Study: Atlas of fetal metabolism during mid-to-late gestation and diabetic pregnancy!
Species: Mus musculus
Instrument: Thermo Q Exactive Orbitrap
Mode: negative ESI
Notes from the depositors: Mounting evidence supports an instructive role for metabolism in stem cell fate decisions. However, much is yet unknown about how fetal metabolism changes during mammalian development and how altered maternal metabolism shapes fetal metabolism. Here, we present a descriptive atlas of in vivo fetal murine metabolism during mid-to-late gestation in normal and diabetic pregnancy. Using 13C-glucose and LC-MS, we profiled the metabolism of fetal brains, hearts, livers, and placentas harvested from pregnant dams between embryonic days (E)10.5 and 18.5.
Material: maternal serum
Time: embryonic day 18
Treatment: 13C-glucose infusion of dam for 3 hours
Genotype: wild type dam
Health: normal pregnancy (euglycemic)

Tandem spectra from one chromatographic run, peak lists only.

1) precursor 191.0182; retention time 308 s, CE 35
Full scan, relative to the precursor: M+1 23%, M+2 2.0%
m/z 57.0330 (6) m/z 71.0121 (4) m/z 80.9636 (5) m/z 85.0278 (36) m/z 87.0071 (50)
m/z 99.0071 (3) m/z 111.0071 (100) m/z 112.0104 (11) m/z 129.0179 (12) m/z 191.0183 (7)

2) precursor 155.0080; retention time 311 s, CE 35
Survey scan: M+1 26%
m/z 74.8885 (1) m/z 109.0389 (3) m/z 110.9875 (2) m/z 111.0183 (100) m/z 111.0450 (2)
m/z 111.0527 (1) m/z 112.0217 (13) m/z 155.0088 (1)

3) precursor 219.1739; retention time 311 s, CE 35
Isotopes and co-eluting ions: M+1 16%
m/z 157.0757 (1) m/z 219.1741 (100)

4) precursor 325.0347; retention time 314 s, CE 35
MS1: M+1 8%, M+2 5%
m/z 79.9555 (2) m/z 94.9792 (2) m/z 124.9531 (2) m/z 124.9896 (100) m/z 199.0364 (1)

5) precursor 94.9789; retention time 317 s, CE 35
m/z 76.9480 (1) m/z 76.9684 (100) m/z 94.9789 (49)

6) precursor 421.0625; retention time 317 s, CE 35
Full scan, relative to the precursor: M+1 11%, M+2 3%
m/z 62.9626 (17) m/z 80.9730 (3) m/z 198.9981 (1) m/z 199.0361 (100) m/z 199.1141 (1)

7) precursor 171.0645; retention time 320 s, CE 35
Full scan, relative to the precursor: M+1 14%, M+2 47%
m/z 58.0282 (50) m/z 70.0280 (27) m/z 87.0548 (32) m/z 111.0796 (28) m/z 114.0181 (30)
m/z 129.0904 (35) m/z 130.0493 (40) m/z 154.9457 (100) m/z 154.9577 (30) m/z 155.0440 (81)

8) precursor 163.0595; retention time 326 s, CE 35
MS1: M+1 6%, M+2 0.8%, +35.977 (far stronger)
m/z 59.0123 (13) m/z 71.0123 (32) m/z 73.0278 (9) m/z 83.0122 (14) m/z 85.0279 (16)
m/z 89.0229 (5) m/z 101.0227 (100) m/z 113.0228 (36) m/z 131.0330 (8) m/z 163.0595 (57)

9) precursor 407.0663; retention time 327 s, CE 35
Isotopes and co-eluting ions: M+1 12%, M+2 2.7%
m/z 62.9625 (60) m/z 80.9730 (17) m/z 151.0146 (4) m/z 181.0259 (4) m/z 199.0360 (69)
m/z 207.0224 (5) m/z 270.9938 (11) m/z 325.0852 (21) m/z 343.0956 (100) m/z 389.0561 (17)

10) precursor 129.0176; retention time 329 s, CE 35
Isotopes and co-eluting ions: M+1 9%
m/z 57.0331 (38) m/z 58.9923 (77) m/z 59.0124 (2) m/z 67.0173 (100) m/z 68.9941 (65)
m/z 71.0124 (5) m/z 83.0120 (4) m/z 85.0278 (23) m/z 86.0595 (3) m/z 129.0175 (8)

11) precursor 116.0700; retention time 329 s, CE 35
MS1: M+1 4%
m/z 60.9914 (1) m/z 73.0280 (1) m/z 116.0700 (100)

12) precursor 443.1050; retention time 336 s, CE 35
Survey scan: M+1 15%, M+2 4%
m/z 62.9625 (18) m/z 80.9729 (3) m/z 198.9542 (1) m/z 198.9970 (1) m/z 199.0361 (100)
m/z 199.0663 (1) m/z 199.1098 (1)

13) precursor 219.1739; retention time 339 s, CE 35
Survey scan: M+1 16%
m/z 144.0435 (1) m/z 219.1741 (100)

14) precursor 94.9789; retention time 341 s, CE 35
m/z 76.9684 (100) m/z 94.9789 (46)

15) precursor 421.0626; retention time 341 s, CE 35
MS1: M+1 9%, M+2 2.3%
m/z 62.9625 (17) m/z 80.9728 (2) m/z 166.0525 (1) m/z 198.9550 (1) m/z 199.0361 (100)
m/z 199.0671 (1) m/z 199.1073 (1) m/z 200.0396 (3)

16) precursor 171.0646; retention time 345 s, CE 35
m/z 58.0283 (22) m/z 70.0282 (12) m/z 96.0076 (12) m/z 111.0551 (9) m/z 113.0341 (6)
m/z 114.0180 (20) m/z 131.0447 (12) m/z 154.9458 (100) m/z 155.0446 (50) m/z 155.9456 (8)

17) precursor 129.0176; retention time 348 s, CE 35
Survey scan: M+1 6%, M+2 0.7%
m/z 59.0122 (2) m/z 70.0282 (2) m/z 87.0435 (2) m/z 88.0170 (2) m/z 88.0388 (100)
m/z 88.0626 (1) m/z 89.0420 (3) m/z 102.0180 (2)

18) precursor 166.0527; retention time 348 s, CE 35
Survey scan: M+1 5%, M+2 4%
m/z 68.9941 (6) m/z 79.9557 (35) m/z 79.9758 (1) m/z 80.9635 (3) m/z 122.0309 (1)
m/z 122.9660 (1) m/z 166.0526 (100)

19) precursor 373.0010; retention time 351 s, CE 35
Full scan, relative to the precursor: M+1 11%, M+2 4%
m/z 62.9625 (20) m/z 80.9730 (4) m/z 129.0175 (3) m/z 198.9517 (3) m/z 199.0361 (100)
m/z 199.1162 (1)

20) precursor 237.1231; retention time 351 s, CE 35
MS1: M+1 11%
m/z 61.9868 (4) m/z 80.9729 (5) m/z 114.0541 (2) m/z 118.9290 (4) m/z 136.9392 (3)
m/z 153.0260 (2) m/z 166.0526 (32) m/z 188.9707 (4) m/z 193.1330 (15) m/z 237.1231 (100)

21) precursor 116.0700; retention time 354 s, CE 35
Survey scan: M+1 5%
m/z 60.9914 (3) m/z 72.0438 (1) m/z 72.9679 (1) m/z 73.0277 (2) m/z 75.1039 (1)
m/z 98.0225 (1) m/z 112.1529 (1) m/z 116.0700 (100)

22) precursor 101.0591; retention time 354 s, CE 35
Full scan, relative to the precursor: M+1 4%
m/z 55.0174 (1) m/z 56.9943 (88) m/z 57.0329 (2) m/z 60.9916 (44) m/z 73.0280 (4)
m/z 76.9302 (1) m/z 99.0409 (3) m/z 101.0591 (100)

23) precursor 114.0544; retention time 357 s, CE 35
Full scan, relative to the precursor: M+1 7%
m/z 66.0333 (1) m/z 71.0122 (1) m/z 86.0231 (1) m/z 114.0544 (100)

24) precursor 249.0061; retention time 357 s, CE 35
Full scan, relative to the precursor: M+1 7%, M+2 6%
m/z 79.9557 (2) m/z 96.9583 (3) m/z 109.0278 (2) m/z 123.0433 (6) m/z 137.0226 (2)
m/z 151.0384 (100) m/z 151.0850 (2) m/z 169.0490 (33) m/z 188.9848 (3) m/z 249.0064 (19)

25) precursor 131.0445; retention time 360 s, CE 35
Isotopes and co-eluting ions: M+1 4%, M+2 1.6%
m/z 68.9945 (28) m/z 80.9635 (45) m/z 88.0387 (96) m/z 88.9000 (29) m/z 90.0432 (100)
m/z 103.0216 (26) m/z 113.1052 (25) m/z 115.0210 (26) m/z 115.9192 (66)

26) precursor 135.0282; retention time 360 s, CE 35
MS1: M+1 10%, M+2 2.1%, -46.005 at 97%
m/z 59.0124 (3) m/z 71.0121 (3) m/z 72.9915 (16) m/z 75.0071 (100) m/z 76.0104 (5)
m/z 87.0435 (2) m/z 89.0228 (4) m/z 109.9404 (2) m/z 117.0177 (9) m/z 135.0281 (73)

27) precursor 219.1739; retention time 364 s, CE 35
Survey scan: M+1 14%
m/z 58.0282 (1) m/z 60.9914 (1) m/z 172.0598 (1) m/z 219.1741 (100)

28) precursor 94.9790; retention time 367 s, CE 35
m/z 76.9684 (100) m/z 94.9789 (48)

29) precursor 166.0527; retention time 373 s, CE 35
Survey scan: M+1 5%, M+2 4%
m/z 68.9942 (6) m/z 79.9557 (35) m/z 80.9635 (3) m/z 96.0186 (1) m/z 122.0312 (1)
m/z 124.0055 (2) m/z 124.0137 (3) m/z 166.0526 (100)

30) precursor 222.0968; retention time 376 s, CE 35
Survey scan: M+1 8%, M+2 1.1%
m/z 57.0330 (7) m/z 59.0123 (11) m/z 59.9838 (9) m/z 60.9915 (100) m/z 71.0123 (13)
m/z 73.0279 (34) m/z 83.0122 (5) m/z 87.0071 (6) m/z 101.0226 (32) m/z 130.0494 (11)

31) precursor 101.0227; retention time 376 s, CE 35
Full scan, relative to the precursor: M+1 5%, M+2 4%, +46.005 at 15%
m/z 55.0173 (2) m/z 56.9943 (100) m/z 57.0330 (3) m/z 60.9915 (58) m/z 61.9755 (2)
m/z 71.0122 (4) m/z 73.0278 (4) m/z 83.0120 (2) m/z 99.0410 (3) m/z 101.0229 (3)

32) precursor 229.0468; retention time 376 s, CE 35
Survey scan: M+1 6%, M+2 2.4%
m/z 62.9626 (100) m/z 74.0230 (2) m/z 80.9731 (5) m/z 96.9579 (2) m/z 96.9679 (5)
m/z 106.9704 (2) m/z 110.9834 (3) m/z 141.0901 (2) m/z 199.0362 (95) m/z 229.0468 (54)

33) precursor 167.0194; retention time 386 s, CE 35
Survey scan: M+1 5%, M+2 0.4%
m/z 68.9941 (4) m/z 69.0078 (2) m/z 79.9557 (1) m/z 96.0186 (9) m/z 97.0029 (2)
m/z 123.0294 (1) m/z 124.0135 (59) m/z 125.0172 (2) m/z 142.0240 (2) m/z 167.0193 (100)

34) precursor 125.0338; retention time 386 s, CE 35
m/z 81.0443 (100) m/z 81.9373 (15) m/z 87.9576 (15) m/z 125.0342 (19)

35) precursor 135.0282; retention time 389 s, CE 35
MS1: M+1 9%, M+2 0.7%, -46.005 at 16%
m/z 59.0122 (4) m/z 71.0123 (4) m/z 72.9915 (14) m/z 75.0071 (100) m/z 76.0105 (3)
m/z 87.0073 (2) m/z 89.0228 (8) m/z 117.0177 (7) m/z 135.0282 (70)

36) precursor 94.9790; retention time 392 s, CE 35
m/z 76.9684 (100) m/z 94.9789 (46)

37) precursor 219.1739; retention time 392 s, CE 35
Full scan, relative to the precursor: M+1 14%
m/z 80.9152 (1) m/z 148.9993 (2) m/z 219.1741 (100)

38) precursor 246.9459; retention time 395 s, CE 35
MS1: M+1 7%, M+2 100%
m/z 78.9172 (8) m/z 124.0135 (7) m/z 165.0385 (1) m/z 166.9960 (1) m/z 167.0193 (100)
m/z 167.0491 (1) m/z 167.0756 (2) m/z 189.0015 (1)

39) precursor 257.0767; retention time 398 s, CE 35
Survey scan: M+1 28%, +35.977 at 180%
m/z 78.9172 (5) m/z 80.9151 (7) m/z 81.0442 (100) m/z 81.0646 (2) m/z 125.0339 (35)
m/z 221.8408 (1)

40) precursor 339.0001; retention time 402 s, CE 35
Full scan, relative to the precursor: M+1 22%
m/z 78.9172 (16) m/z 80.9152 (100)

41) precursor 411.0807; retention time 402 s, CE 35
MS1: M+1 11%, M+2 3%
m/z 62.9625 (39) m/z 80.9730 (8) m/z 151.0152 (3) m/z 181.0255 (4) m/z 199.0360 (2)
m/z 299.0876 (3) m/z 329.0991 (15) m/z 347.1096 (100) m/z 375.0599 (7) m/z 393.0702 (45)

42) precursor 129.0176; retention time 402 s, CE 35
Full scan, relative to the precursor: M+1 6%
m/z 57.0331 (16) m/z 58.9923 (73) m/z 67.0173 (28) m/z 68.9942 (66) m/z 71.0118 (3)
m/z 74.0232 (8) m/z 85.0279 (100) m/z 95.1019 (3) m/z 129.0172 (17)

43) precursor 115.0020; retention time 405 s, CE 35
m/z 59.0124 (5) m/z 68.9939 (6) m/z 71.0122 (100) m/z 71.0486 (14) m/z 72.0154 (4)
m/z 78.9172 (11) m/z 81.0228 (3) m/z 87.0548 (4) m/z 98.0229 (4) m/z 115.0020 (6)

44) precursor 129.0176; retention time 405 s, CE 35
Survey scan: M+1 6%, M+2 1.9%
m/z 59.0123 (7) m/z 70.0281 (14) m/z 70.0556 (14) m/z 71.0123 (10) m/z 85.0279 (18)
m/z 87.0434 (37) m/z 88.0388 (100) m/z 94.9235 (11) m/z 113.0225 (9) m/z 114.0182 (30)

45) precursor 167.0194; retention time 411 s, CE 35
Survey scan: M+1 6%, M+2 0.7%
m/z 68.9941 (2) m/z 69.0077 (2) m/z 96.0187 (8) m/z 97.0026 (2) m/z 123.9759 (1)
m/z 124.0135 (57) m/z 125.0168 (1) m/z 132.8660 (1) m/z 142.0240 (1) m/z 167.0194 (100)

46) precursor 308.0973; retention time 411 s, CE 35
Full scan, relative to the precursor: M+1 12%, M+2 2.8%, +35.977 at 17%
m/z 59.0124 (1) m/z 86.9830 (1) m/z 87.0071 (100) m/z 87.0284 (2) m/z 98.0594 (17)
m/z 100.0388 (2) m/z 101.0226 (1) m/z 119.0333 (1) m/z 126.0545 (2) m/z 170.0441 (12)

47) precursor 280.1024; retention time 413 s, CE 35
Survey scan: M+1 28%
m/z 59.0124 (6) m/z 72.0075 (52) m/z 84.0438 (13) m/z 89.0228 (7) m/z 98.0595 (20)
m/z 112.0387 (6) m/z 116.0337 (36) m/z 128.0336 (16) m/z 128.0699 (8) m/z 160.0599 (100)

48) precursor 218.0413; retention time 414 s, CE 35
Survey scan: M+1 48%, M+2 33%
m/z 55.9674 (52) m/z 60.0158 (67) m/z 72.9913 (83) m/z 80.9153 (100) m/z 182.0736 (92)
m/z 196.1242 (63)

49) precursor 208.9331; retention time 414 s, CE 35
m/z 59.0123 (38) m/z 71.0122 (25) m/z 72.9915 (100) m/z 87.0069 (22) m/z 89.0228 (25)
m/z 92.9264 (38) m/z 101.0226 (27) m/z 104.9995 (25) m/z 154.9456 (28) m/z 172.9563 (30)

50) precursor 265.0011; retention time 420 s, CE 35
m/z 78.9172 (100) m/z 80.9151 (4)

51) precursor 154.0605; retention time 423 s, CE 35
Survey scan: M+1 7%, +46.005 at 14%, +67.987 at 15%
m/z 67.0285 (3) m/z 72.0075 (7) m/z 80.0362 (3) m/z 81.0442 (5) m/z 93.0442 (36)
m/z 108.0551 (7) m/z 110.0707 (15) m/z 136.0497 (6) m/z 137.0339 (37) m/z 154.0606 (100)

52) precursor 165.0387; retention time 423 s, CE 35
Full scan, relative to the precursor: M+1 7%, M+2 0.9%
m/z 59.0123 (6) m/z 72.9915 (7) m/z 75.0071 (100) m/z 79.9556 (7) m/z 85.0278 (5)
m/z 87.0071 (8) m/z 121.0277 (10) m/z 129.0176 (22) m/z 147.0281 (5) m/z 165.0388 (61)

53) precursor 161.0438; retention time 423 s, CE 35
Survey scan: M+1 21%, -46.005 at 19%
m/z 71.0123 (99) m/z 72.9913 (25) m/z 73.0188 (47) m/z 86.0311 (39) m/z 87.0344 (43)
m/z 96.9645 (30) m/z 97.0187 (34) m/z 101.0226 (21) m/z 103.0019 (100) m/z 115.0295 (46)

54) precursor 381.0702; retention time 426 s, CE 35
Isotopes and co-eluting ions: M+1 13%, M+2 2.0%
m/z 62.9625 (33) m/z 75.0071 (6) m/z 80.9730 (8) m/z 177.0386 (5) m/z 195.0494 (35)
m/z 269.0776 (3) m/z 299.0885 (13) m/z 317.0991 (100) m/z 345.0497 (5) m/z 363.0599 (35)

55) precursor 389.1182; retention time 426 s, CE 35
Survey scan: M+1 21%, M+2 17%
m/z 87.0153 (8) m/z 118.0394 (11) m/z 149.0432 (8) m/z 195.0494 (22) m/z 203.0352 (19)
m/z 221.0462 (22) m/z 265.0635 (18) m/z 296.0770 (7) m/z 327.0916 (20) m/z 389.1189 (100)

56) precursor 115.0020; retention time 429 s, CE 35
m/z 58.0364 (8) m/z 68.9943 (4) m/z 71.0122 (100) m/z 71.0485 (7) m/z 86.0266 (5)
m/z 86.0312 (24) m/z 87.0346 (44) m/z 88.0378 (4) m/z 97.0189 (5) m/z 115.0021 (9)

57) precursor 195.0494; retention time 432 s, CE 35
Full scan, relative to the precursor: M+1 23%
m/z 59.0123 (14) m/z 71.0122 (9) m/z 72.9916 (7) m/z 75.0071 (100) m/z 87.0071 (12)
m/z 89.0227 (20) m/z 99.0069 (7) m/z 129.0175 (23) m/z 177.0389 (29) m/z 195.0494 (77)

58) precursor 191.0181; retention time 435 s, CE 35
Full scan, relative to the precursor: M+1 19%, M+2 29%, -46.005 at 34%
m/z 57.0331 (8) m/z 71.0123 (24) m/z 85.0278 (36) m/z 87.0071 (61) m/z 89.0228 (10)
m/z 101.0226 (23) m/z 111.0071 (100) m/z 112.0105 (11) m/z 129.0176 (12) m/z 191.0178 (6)

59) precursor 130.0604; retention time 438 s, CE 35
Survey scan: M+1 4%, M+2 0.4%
m/z 71.0122 (12) m/z 73.0279 (11) m/z 85.0278 (32) m/z 87.0435 (27) m/z 88.0387 (55)
m/z 89.0420 (100) m/z 90.0427 (7) m/z 113.0228 (12) m/z 113.0339 (7) m/z 114.0182 (11)

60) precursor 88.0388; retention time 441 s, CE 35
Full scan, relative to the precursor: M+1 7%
m/z 59.0123 (3) m/z 71.0122 (1) m/z 72.9917 (1) m/z 88.0387 (100)

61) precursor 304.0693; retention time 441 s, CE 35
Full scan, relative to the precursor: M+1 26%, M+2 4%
m/z 79.9557 (6) m/z 123.9697 (2) m/z 124.0057 (100) m/z 124.0464 (1)

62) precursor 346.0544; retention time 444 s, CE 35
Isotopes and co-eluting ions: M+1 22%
m/z 78.9574 (100) m/z 96.9679 (37) m/z 134.0453 (15) m/z 138.9785 (3) m/z 150.9786 (5)
m/z 165.0389 (6) m/z 192.9887 (3) m/z 297.8303 (3)

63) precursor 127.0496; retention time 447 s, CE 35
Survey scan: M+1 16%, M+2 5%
m/z 58.9923 (3) m/z 68.9941 (3) m/z 88.0172 (2) m/z 88.0387 (100)

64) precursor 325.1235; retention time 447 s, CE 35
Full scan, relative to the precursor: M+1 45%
m/z 84.0438 (1) m/z 101.0704 (1) m/z 109.0390 (3) m/z 125.0339 (3) m/z 127.0495 (18)
m/z 128.0335 (7) m/z 145.0144 (2) m/z 145.0601 (100)

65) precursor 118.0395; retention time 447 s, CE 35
m/z 58.0274 (10) m/z 59.0123 (68) m/z 60.0431 (25) m/z 71.0122 (32) m/z 72.0075 (16)
m/z 72.9915 (11) m/z 74.0230 (20) m/z 88.0335 (13) m/z 89.0413 (100) m/z 118.0396 (13)

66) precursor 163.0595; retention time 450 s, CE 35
m/z 71.0123 (97) m/z 72.0156 (30) m/z 73.0190 (68) m/z 74.0223 (29) m/z 86.0313 (65)
m/z 87.0347 (61) m/z 97.0190 (55) m/z 114.0263 (27) m/z 115.0295 (69) m/z 124.0057 (100)

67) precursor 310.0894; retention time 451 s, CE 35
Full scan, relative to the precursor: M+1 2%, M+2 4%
m/z 79.9556 (7) m/z 88.0387 (4) m/z 123.9672 (1) m/z 124.0056 (100) m/z 124.0387 (1)
m/z 130.0605 (1)

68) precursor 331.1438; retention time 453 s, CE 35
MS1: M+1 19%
m/z 101.0705 (1) m/z 109.0390 (2) m/z 125.0338 (3) m/z 127.0495 (18) m/z 128.0335 (6)
m/z 145.0100 (1) m/z 145.0601 (100) m/z 145.1035 (2) m/z 146.0637 (2)

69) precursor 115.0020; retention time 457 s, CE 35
m/z 58.0364 (14) m/z 68.9942 (9) m/z 71.0122 (100) m/z 71.0485 (32) m/z 86.0266 (11)
m/z 86.0312 (46) m/z 87.0347 (75) m/z 88.0381 (9) m/z 97.0188 (9) m/z 115.0021 (11)

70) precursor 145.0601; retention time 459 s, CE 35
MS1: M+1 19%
m/z 74.0232 (10) m/z 84.0439 (21) m/z 98.0229 (5) m/z 101.0702 (13) m/z 109.0390 (17)
m/z 125.0341 (17) m/z 127.0495 (78) m/z 128.0335 (41) m/z 128.0529 (8) m/z 145.0601 (100)

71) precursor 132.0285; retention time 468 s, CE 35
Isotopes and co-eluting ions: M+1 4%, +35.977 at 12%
m/z 62.9626 (2) m/z 74.0230 (2) m/z 86.0230 (4) m/z 88.0387 (100) m/z 88.0602 (2)
m/z 89.0421 (2) m/z 112.0025 (2) m/z 114.0179 (4) m/z 115.0216 (1) m/z 132.0285 (43)

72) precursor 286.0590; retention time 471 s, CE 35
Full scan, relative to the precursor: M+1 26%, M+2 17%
m/z 79.9555 (6) m/z 80.9635 (8) m/z 124.0057 (4) m/z 136.0057 (4) m/z 165.9935 (1)
m/z 166.0162 (100) m/z 166.0451 (1) m/z 166.0721 (2)

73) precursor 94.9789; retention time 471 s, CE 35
m/z 76.9684 (100) m/z 94.9789 (57)

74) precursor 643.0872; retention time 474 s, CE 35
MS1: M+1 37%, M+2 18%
m/z 267.0461 (23) m/z 269.0616 (38) m/z 285.0396 (7) m/z 295.0407 (24) m/z 311.0186 (5)
m/z 313.0513 (100) m/z 329.0289 (11) m/z 369.0084 (6) m/z 495.0873 (7) m/z 509.1027 (10)

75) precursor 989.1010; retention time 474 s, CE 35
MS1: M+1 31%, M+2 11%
m/z 159.1122 (4) m/z 273.0716 (3) m/z 291.0823 (9) m/z 555.9683 (3) m/z 611.0104 (6)
m/z 635.0115 (4) m/z 639.0059 (3) m/z 651.0073 (4) m/z 653.0220 (31) m/z 697.0115 (100)

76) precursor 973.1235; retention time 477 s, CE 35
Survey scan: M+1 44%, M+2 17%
m/z 157.0965 (2) m/z 159.1122 (5) m/z 273.0715 (4) m/z 291.0824 (10) m/z 313.0511 (3)
m/z 595.0338 (4) m/z 619.0342 (3) m/z 635.0282 (6) m/z 637.0440 (17) m/z 681.0342 (100)

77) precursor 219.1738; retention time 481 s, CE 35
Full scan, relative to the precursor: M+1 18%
m/z 219.0971 (1) m/z 219.1741 (100) m/z 219.1966 (1) m/z 219.2168 (1) m/z 219.2587 (1)

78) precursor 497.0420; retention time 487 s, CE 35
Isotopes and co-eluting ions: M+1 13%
m/z 74.0230 (4) m/z 86.0231 (9) m/z 114.0543 (5) m/z 143.0808 (15) m/z 155.0810 (6)
m/z 157.0965 (100) m/z 201.0865 (3) m/z 337.9894 (3) m/z 365.0735 (6) m/z 409.0631 (3)

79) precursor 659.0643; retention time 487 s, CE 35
m/z 103.9188 (56) m/z 285.0395 (100) m/z 300.0042 (77) m/z 329.0308 (52) m/z 343.9931 (61)
m/z 344.9974 (48) m/z 449.0872 (45) m/z 511.0634 (82) m/z 525.0787 (89) m/z 527.0970 (51)

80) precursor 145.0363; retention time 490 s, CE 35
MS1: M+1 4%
m/z 57.0331 (14) m/z 59.0123 (14) m/z 75.0072 (8) m/z 85.0279 (66) m/z 87.0071 (100)
m/z 101.0226 (7) m/z 102.0543 (51) m/z 103.0382 (13) m/z 128.0335 (27) m/z 129.0174 (30)

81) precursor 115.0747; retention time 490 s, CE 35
m/z 59.0122 (15) m/z 68.9941 (14) m/z 70.9672 (5) m/z 71.0122 (100) m/z 71.0486 (13)
m/z 74.0231 (64) m/z 115.0747 (56)

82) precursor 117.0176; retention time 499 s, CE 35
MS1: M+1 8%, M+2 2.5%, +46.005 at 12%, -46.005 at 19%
m/z 59.0123 (1) m/z 60.9916 (13) m/z 71.0124 (5) m/z 71.0488 (1) m/z 72.0076 (2)
m/z 72.9681 (6) m/z 73.0279 (100) m/z 74.0232 (2) m/z 74.0313 (3) m/z 117.0179 (6)

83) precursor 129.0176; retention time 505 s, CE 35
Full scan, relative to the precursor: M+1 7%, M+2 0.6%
m/z 59.0123 (34) m/z 68.0209 (14) m/z 70.0281 (13) m/z 86.0230 (14) m/z 87.0439 (70)
m/z 88.0387 (100) m/z 114.0176 (20)

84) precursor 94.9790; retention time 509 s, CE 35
m/z 76.9684 (100) m/z 94.9789 (50)

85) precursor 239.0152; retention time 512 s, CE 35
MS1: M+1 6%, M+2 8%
m/z 64.9509 (5) m/z 71.9896 (3) m/z 74.0053 (66) m/z 86.0230 (10) m/z 117.9950 (5)
m/z 119.9756 (1) m/z 120.0107 (100) m/z 126.0906 (2) m/z 151.9828 (10) m/z 223.0269 (4)

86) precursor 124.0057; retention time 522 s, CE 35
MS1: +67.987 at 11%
m/z 65.9247 (5) m/z 79.9559 (27) m/z 94.0285 (7) m/z 124.0056 (100)

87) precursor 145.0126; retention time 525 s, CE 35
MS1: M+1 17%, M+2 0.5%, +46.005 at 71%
m/z 56.9942 (3) m/z 57.0330 (6) m/z 71.0121 (4) m/z 73.0279 (14) m/z 83.0121 (3)
m/z 100.9959 (2) m/z 101.0227 (100) m/z 101.0521 (2) m/z 102.0260 (8) m/z 145.0125 (11)

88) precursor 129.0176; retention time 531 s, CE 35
m/z 57.0331 (4) m/z 58.9923 (100) m/z 67.0174 (17) m/z 68.9941 (100) m/z 79.9559 (5)
m/z 83.0122 (5) m/z 85.0279 (17) m/z 111.0073 (5) m/z 129.0169 (4)

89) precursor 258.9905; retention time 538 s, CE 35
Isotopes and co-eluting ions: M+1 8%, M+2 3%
m/z 78.9573 (4) m/z 79.9556 (5) m/z 80.9636 (25) m/z 93.0329 (5) m/z 107.0485 (17)
m/z 135.0434 (100) m/z 179.0334 (12) m/z 187.0054 (43) m/z 215.0007 (9) m/z 258.9900 (7)

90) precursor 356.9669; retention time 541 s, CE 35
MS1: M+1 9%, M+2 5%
m/z 79.9556 (4) m/z 80.9635 (32) m/z 96.9679 (3) m/z 107.0483 (7) m/z 133.0278 (4)
m/z 135.0434 (61) m/z 179.0333 (28) m/z 187.0054 (69) m/z 215.0005 (33) m/z 258.9905 (100)

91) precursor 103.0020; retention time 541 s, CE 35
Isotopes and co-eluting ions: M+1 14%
m/z 57.0331 (4) m/z 59.0123 (100) m/z 59.0486 (1) m/z 60.0076 (3) m/z 60.0157 (3)
m/z 73.0280 (1) m/z 103.0020 (7)

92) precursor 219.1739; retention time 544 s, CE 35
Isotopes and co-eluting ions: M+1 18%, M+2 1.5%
m/z 219.0831 (1) m/z 219.1741 (100) m/z 219.2532 (1)

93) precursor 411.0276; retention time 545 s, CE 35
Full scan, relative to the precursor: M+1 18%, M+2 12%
m/z 215.0511 (2) m/z 227.0512 (4) m/z 241.0669 (10) m/z 251.0513 (3) m/z 267.0168 (2)
m/z 267.0461 (43) m/z 269.0623 (6) m/z 285.0562 (9) m/z 295.0407 (29) m/z 313.0515 (100)

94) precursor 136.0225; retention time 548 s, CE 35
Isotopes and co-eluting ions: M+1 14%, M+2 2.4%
m/z 73.0189 (20) m/z 73.9949 (4) m/z 74.0223 (21) m/z 74.9982 (5) m/z 78.9574 (7)
m/z 91.0294 (3) m/z 92.0328 (3) m/z 118.0120 (100) m/z 119.0153 (7) m/z 136.0225 (42)

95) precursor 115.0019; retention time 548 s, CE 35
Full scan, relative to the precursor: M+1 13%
m/z 59.0126 (2) m/z 68.9941 (2) m/z 71.0122 (100) m/z 71.0486 (2) m/z 72.0158 (5)
m/z 97.0280 (2) m/z 115.0024 (10)

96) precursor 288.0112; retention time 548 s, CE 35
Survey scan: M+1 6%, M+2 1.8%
m/z 86.0231 (10) m/z 100.0386 (14) m/z 102.0543 (64) m/z 112.0021 (3) m/z 128.0335 (3)
m/z 132.0282 (3) m/z 144.0284 (5) m/z 146.0442 (37) m/z 172.0234 (86) m/z 190.0341 (100)

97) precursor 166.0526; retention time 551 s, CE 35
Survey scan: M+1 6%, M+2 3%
m/z 68.9942 (20) m/z 79.9557 (35) m/z 80.9634 (4) m/z 122.0312 (2) m/z 166.0526 (100)

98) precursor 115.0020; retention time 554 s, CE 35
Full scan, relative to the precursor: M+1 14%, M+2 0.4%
m/z 60.9915 (100) m/z 71.0122 (8) m/z 71.0484 (8) m/z 72.0076 (14) m/z 72.0155 (33)
m/z 72.9680 (29) m/z 73.0189 (60) m/z 73.0277 (97) m/z 74.0228 (22)

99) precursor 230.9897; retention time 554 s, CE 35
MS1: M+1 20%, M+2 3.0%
m/z 71.0123 (6) m/z 72.9915 (3) m/z 79.9558 (6) m/z 96.9585 (2) m/z 107.0485 (44)
m/z 115.0020 (33) m/z 132.9728 (2) m/z 133.0125 (100) m/z 151.0384 (16) m/z 187.0053 (18)

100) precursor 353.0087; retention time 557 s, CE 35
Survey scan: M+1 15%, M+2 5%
m/z 156.9348 (5) m/z 183.9712 (4) m/z 211.9672 (7) m/z 236.9013 (26) m/z 237.0345 (14)
m/z 254.9127 (4) m/z 263.0000 (7) m/z 265.0297 (100) m/z 309.0194 (33) m/z 353.0091 (4)
